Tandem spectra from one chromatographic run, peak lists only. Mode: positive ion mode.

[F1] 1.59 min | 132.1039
strong (>30%): 132.1043 115.0773 86.0966
medium (5-30%): 112.0164

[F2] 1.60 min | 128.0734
strong (>30%): 111.0373

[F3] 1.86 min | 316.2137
strong (>30%): 316.2140
medium (5-30%): 292.8918 176.0888
weak (<5%): 259.3141 163.9739

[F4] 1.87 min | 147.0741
strong (>30%): 115.0415

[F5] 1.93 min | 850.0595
strong (>30%): 850.0551 808.0010
medium (5-30%): 810.0174 809.0027 677.0124 675.9766 638.8132 359.9318 299.9258 185.9861

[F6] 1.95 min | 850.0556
strong (>30%): 850.0467 808.0081
medium (5-30%): 810.0005 809.0062 675.9828 617.8308 588.5815 543.9474 411.9321 317.9435

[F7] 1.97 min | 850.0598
strong (>30%): 807.9961
medium (5-30%): 809.0112 675.9836 656.7289 645.2438 630.4897 622.0262 619.8204 543.9605 392.7803

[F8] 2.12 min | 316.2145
strong (>30%): 316.2137 102.0891
medium (5-30%): 292.9023 103.0963
weak (<5%): 234.9257

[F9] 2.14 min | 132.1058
strong (>30%): 132.1025
medium (5-30%): 113.0600

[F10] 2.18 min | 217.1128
strong (>30%): 217.1099 199.1004 173.0775 89.0643
medium (5-30%): 200.0983 137.9875

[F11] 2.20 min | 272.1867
strong (>30%): 272.1843
medium (5-30%): 255.1614 235.1672 209.1111 135.9432 130.9835 130.0869

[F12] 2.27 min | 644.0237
strong (>30%): 579.9437 549.8178 500.9076 467.8497 343.9364 333.2111
medium (5-30%): 261.2505

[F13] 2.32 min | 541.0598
strong (>30%): 271.0323
medium (5-30%): 462.8275 441.9227 439.8230 273.0449 271.0662 206.1128 157.0140 156.0106 109.0627

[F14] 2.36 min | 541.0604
strong (>30%): 271.0306
medium (5-30%): 273.0315 272.0366 156.0103
weak (<5%): 426.0479 265.0870 250.9106 157.0112

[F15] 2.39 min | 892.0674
strong (>30%): 622.0330 271.0308
medium (5-30%): 623.0432 565.8711 540.0167 475.9751 351.9585 291.9382 227.9239 156.0079

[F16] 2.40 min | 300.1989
strong (>30%): 300.2019
medium (5-30%): 239.0681 193.1392 165.1621 164.0695 144.0666 136.0727 128.0705 84.0795
weak (<5%): 258.1610

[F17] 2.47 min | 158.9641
strong (>30%): 153.9506 128.9516 98.9743
medium (5-30%): 141.9798

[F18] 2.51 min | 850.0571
strong (>30%): 807.9962
medium (5-30%): 808.9955 633.9784 523.9493 491.8347 427.8137 368.9863 319.9483 304.9704 284.8729

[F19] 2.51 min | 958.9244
strong (>30%): 919.9189 919.4145 918.9241 918.4115
medium (5-30%): 879.4415 811.8633 727.8137 610.9803 362.1347 317.1734

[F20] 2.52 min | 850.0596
strong (>30%): 808.0063
medium (5-30%): 810.0239 809.0431 808.9716 704.7028 675.9863 617.7738 451.9495 147.0787 104.0563

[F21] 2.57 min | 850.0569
strong (>30%): 850.0460 808.0063
medium (5-30%): 808.9899 808.1053 675.9692 543.9725 504.8389 429.9218 248.9185 246.9399

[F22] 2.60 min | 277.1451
strong (>30%): 217.1076 173.0790
medium (5-30%): 259.0760 218.1135 199.0670 171.1255 155.0897 155.0588 127.0676 111.0441

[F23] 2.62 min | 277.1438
strong (>30%): 217.1061
medium (5-30%): 218.1109 173.0794 155.0701 111.0416
weak (<5%): 259.9424 213.9470 213.9110 199.0909 169.0522

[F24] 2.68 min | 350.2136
strong (>30%): 350.2111
medium (5-30%): 250.1588 243.1527 217.0988 203.1084 202.0992 145.0535 143.0777 123.1153 101.0601

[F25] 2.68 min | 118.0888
strong (>30%): 118.0862
medium (5-30%): 99.9504

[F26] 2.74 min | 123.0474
strong (>30%): 123.0464
medium (5-30%): 105.0333 104.0031
weak (<5%): 79.0533

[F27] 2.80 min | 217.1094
strong (>30%): 217.1108 173.0838
medium (5-30%): 199.1063 185.0785 156.0819 155.0674 155.0488 115.0906 101.0580 82.0777

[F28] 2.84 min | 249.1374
strong (>30%): 217.1103 187.0935
medium (5-30%): 226.9385 173.0806 155.0720 143.0748 117.1112 115.0757 112.0487 111.0483

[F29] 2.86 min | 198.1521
strong (>30%): 198.1495 180.1432
medium (5-30%): 176.9761 159.9735 153.0889 146.9604 137.0965 127.0814 126.9531 107.0519

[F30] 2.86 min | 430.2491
strong (>30%): 430.2451 216.1272
medium (5-30%): 412.8535 348.9717 262.8841 217.1233 210.9451 159.0692 142.9424 139.1196

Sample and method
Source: Homo sapiens
Mass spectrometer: maXis
Preparation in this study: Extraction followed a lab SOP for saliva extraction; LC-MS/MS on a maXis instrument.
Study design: Cultures of human cells and their media were analysed by LC-MS on a maXis instrument.
Sample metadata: method: maXis; material: cell culture
Title: Human cell cultures
Tags: cell cultures, media
MassIVE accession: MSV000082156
